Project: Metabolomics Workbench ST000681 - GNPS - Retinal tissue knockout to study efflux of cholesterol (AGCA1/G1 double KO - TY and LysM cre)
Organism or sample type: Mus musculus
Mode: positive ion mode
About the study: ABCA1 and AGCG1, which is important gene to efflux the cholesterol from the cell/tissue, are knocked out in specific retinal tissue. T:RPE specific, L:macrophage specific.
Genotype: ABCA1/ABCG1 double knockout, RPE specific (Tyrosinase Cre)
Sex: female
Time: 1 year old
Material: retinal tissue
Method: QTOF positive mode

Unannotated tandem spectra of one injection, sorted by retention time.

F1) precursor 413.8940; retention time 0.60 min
119.0858/3123, 133.0627/1633, 135.0851/621, 156.0949/853, 263.1248/963, 299.1451/410, 365.2495/875, 397.1663/532, 397.1986/10000

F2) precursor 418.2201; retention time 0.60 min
115.0594/478, 119.0510/499, 119.0856/9985, 120.0897/10000, 121.0928/2761, 135.0794/931, 136.0851/1261, 199.1177/558, 211.1249/431, 263.1339/482, 267.1348/458, 397.1567/460, 397.1976/3638, 401.2125/594, 414.2234/806, 418.2251/4351

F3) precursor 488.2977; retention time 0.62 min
74.0980/1444, 416.2142/713, 473.2657/10000, 475.2809/3674, 488.3029/2330

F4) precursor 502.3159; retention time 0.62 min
88.1136/5566, 473.2671/2556, 475.2770/985, 488.3037/904, 502.3180/10000

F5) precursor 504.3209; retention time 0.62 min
88.1134/563, 473.2652/1155, 502.3168/10000, 504.3253/1048

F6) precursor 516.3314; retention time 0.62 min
102.1284/5190, 473.2656/1208, 502.3164/10000, 504.3203/1439, 516.3320/5171

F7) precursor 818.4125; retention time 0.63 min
119.0858/1476, 281.1361/597, 387.1870/2815, 404.2101/1466, 415.2123/10000, 432.2397/5581, 473.2670/623, 502.3178/5532, 504.3242/856, 516.3309/4011, 818.4193/3054

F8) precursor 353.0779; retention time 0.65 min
149.0593/10000, 315.1234/1918, 332.1474/646, 353.0796/2664

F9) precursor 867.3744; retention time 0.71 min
451.7298/557, 453.1664/10000, 454.0582/1603, 454.2532/594, 454.3949/2386, 454.7220/2163, 454.8826/1749, 455.0636/992, 867.3697/2769

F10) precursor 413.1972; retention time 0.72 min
133.0652/660, 175.0150/3323, 231.0768/550, 275.0682/1079, 331.1318/8765, 387.1943/10000, 404.2175/472

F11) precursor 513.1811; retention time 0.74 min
99.0932/292, 124.9905/255, 135.0790/1334, 136.9899/125, 143.0016/140, 157.1030/137, 173.0115/217, 175.1349/134, 177.1083/141, 185.0100/245, 203.0213/211, 233.0405/201, 233.1747/130, 245.0403/233, 251.0582/345, 253.0711/163, 265.0732/251, 277.0781/304, 281.1357/366, 293.0652/125, 293.0805/143, 307.0891/263, 337.0841/154, 337.1010/240, 371.2305/175, 379.0994/591, 415.2157/1247, 437.1884/157, 453.1616/2119, 471.1661/1433, 483.3535/803, 500.1624/145, 500.2826/432, 500.3182/175, 500.3770/1766, 513.1788/10000

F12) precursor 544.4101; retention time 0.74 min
129.1024/406, 251.0588/551, 269.0731/401, 337.0966/458, 379.1072/901, 415.2101/608, 453.1628/2401, 471.1712/1702, 483.3535/511, 500.3804/1228, 513.1789/10000, 527.3862/469, 544.4067/2297

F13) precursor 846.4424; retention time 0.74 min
119.0859/1265, 135.0807/485, 281.1387/1398, 415.2116/10000, 432.2385/5166, 846.4443/3914

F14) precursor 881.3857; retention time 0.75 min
437.1938/10000, 453.1667/1159, 467.1835/2871, 851.4000/743, 881.3882/589

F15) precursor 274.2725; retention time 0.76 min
212.2372/3110, 230.2487/10000, 274.2741/5996

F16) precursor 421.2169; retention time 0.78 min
175.0149/679, 227.0490/427, 257.0577/1375, 290.2697/914, 313.1201/9878, 369.1828/10000, 386.2067/1161, 421.2231/2025

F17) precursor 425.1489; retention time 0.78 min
257.0607/379, 287.1494/360, 290.2675/396, 313.1195/4006, 369.1826/4487, 386.2095/543, 421.2217/1721, 425.1464/10000

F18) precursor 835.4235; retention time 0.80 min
331.1324/727, 387.1961/442, 395.1023/893, 421.2195/10000, 433.1528/565, 437.1938/4639, 439.2309/546, 451.1628/3020, 493.2104/2832, 510.2393/665, 835.4232/5122

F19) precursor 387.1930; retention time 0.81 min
175.0157/4126, 231.0773/583, 242.2469/387, 275.0667/750, 313.1186/779, 314.1236/3088, 331.1317/9204, 334.2969/2144, 370.1865/4868, 387.1943/10000

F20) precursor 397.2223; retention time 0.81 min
119.0864/9067, 133.0642/1442, 135.0803/510, 175.0152/4785, 227.0441/465, 231.0791/604, 257.0582/442, 258.0615/410, 263.1300/460, 275.0708/1124, 313.1219/1232, 314.1248/3298, 331.1313/9683, 334.2942/1727, 370.1864/4519, 387.1924/10000

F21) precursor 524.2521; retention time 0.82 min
331.1309/1217, 377.0906/499, 387.1934/716, 395.1030/1926, 433.1541/700, 451.1654/10000, 453.1680/2284, 507.2274/681, 524.2580/1678

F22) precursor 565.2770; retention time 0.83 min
59.0627/550, 331.1315/1499, 377.0915/766, 387.1950/906, 395.1032/2449, 433.1576/959, 451.1666/10000, 453.1693/528, 507.2292/428, 509.2197/623, 524.2612/1317, 565.2824/5615

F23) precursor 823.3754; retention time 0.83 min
409.1760/2585, 437.1949/10000, 451.1657/1772, 453.1671/1320, 454.1714/516, 455.1692/1128, 565.2818/3770, 823.3810/5010

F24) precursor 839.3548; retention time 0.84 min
409.1765/1962, 425.1491/4775, 437.1948/7998, 451.1655/413, 453.1684/10000, 454.1719/921, 455.1707/1733, 565.2814/934, 823.3799/5107, 839.3451/3174

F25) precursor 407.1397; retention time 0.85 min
59.0639/606, 129.0972/245, 133.0634/2205, 175.0141/380, 194.0976/400, 351.0759/403, 351.0957/672, 361.1738/409, 372.2379/138, 407.1401/10000

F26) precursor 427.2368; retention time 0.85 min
59.0625/2988, 119.0854/1548, 133.0632/768, 135.0797/1440, 217.1224/402, 247.1343/762, 263.1270/4531, 397.2017/10000, 407.1371/1058, 407.1829/1305, 414.2253/4141, 427.2376/3186

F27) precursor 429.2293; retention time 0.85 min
59.0624/560, 119.0856/3560, 133.1001/3352, 135.0800/597, 149.0961/406, 199.1105/484, 263.1295/3894, 313.1196/1053, 369.1814/1426, 397.1994/10000, 407.1609/2008, 414.2298/4292, 427.1502/613, 427.2347/5635, 427.3451/513

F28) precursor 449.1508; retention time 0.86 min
337.0211/467, 393.0865/742, 397.1983/911, 414.2309/577, 418.2213/1332, 427.2357/692, 429.2198/1385, 435.1586/10000, 449.1496/1021

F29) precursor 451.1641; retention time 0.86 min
175.0163/540, 331.1303/1907, 337.0227/769, 377.0952/818, 387.1927/786, 393.0847/1569, 395.0994/2834, 397.1996/880, 418.2174/1107, 427.2327/485, 429.2222/1534, 433.1542/828, 434.1746/600, 435.1554/10000, 449.1487/1796, 451.1639/9595

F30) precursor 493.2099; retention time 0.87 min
175.0147/625, 331.1319/2072, 377.0931/1024, 387.1919/984, 393.0861/675, 395.1021/2837, 418.2259/603, 429.2221/449, 433.1520/1069, 434.1789/472, 435.1580/4199, 449.1460/562, 451.1632/10000, 493.2133/2954

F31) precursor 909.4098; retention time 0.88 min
453.1678/10000, 495.2147/3486, 867.3689/1453, 909.4214/608

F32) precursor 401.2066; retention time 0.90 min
59.0621/4121, 133.0645/511, 163.0740/10000, 212.2390/978, 304.2993/6523, 343.1433/751, 343.2091/452, 343.2400/475, 401.2019/1750

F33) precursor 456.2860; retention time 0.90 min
59.0625/10000, 60.0666/1444, 60.0825/633, 88.1129/3885, 119.0867/1919, 127.0764/546, 156.1377/1627, 163.0750/568, 261.1256/475, 263.1255/678, 304.3012/3259, 343.1457/558, 343.1697/688, 401.2066/1527, 401.3864/654, 439.2549/1403, 443.1129/956, 443.2014/487, 443.2546/5703, 443.3244/926

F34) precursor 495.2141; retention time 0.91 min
435.1581/346, 437.1954/302, 455.1687/4734, 455.2535/2764, 456.1696/2593, 456.2555/3232, 495.2130/10000

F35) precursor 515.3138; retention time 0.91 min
59.0626/2416, 435.1572/430, 455.1652/2590, 455.2558/1512, 456.1719/1393, 456.2653/1489, 495.2152/9819, 515.3126/10000

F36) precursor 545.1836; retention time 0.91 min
260.9919/624, 337.0234/1174, 393.0868/4050, 449.1495/10000, 455.1678/460, 489.1196/3772, 495.2145/1661, 515.3091/2561, 522.2412/1201, 545.1830/3503

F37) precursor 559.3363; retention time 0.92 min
59.0625/662, 337.0221/1082, 393.0856/3596, 425.1491/456, 449.1501/10000, 489.1187/8594, 495.2147/1628, 515.3139/2061, 522.2373/1111, 545.1832/4836, 545.3658/1572, 559.3402/3127

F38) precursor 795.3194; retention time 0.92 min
337.0267/822, 381.1088/2798, 393.0836/3052, 449.1454/10000, 453.1664/9883, 455.1560/432, 489.1198/8931, 495.2136/1344, 503.1483/433, 515.1832/438, 515.3092/3257, 522.2445/729, 545.1830/5449, 545.3641/1642, 559.2091/614, 559.3412/5200, 559.4233/2534, 795.3137/1282

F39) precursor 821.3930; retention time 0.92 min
381.1117/1627, 393.0883/1266, 407.1825/5742, 423.1520/492, 437.1913/6880, 449.1518/3469, 453.1666/10000, 479.2373/825, 489.1202/3076, 495.2229/731, 503.1583/475, 515.3110/654, 545.1828/2661, 545.3599/529, 559.3398/2196, 559.4197/567, 795.3232/420, 821.3905/3394

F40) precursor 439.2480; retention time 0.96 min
119.0852/3721, 133.0638/580, 261.1120/1208, 320.0677/494, 348.0949/555, 365.1336/697, 366.1394/579, 381.1102/10000, 439.2463/1251
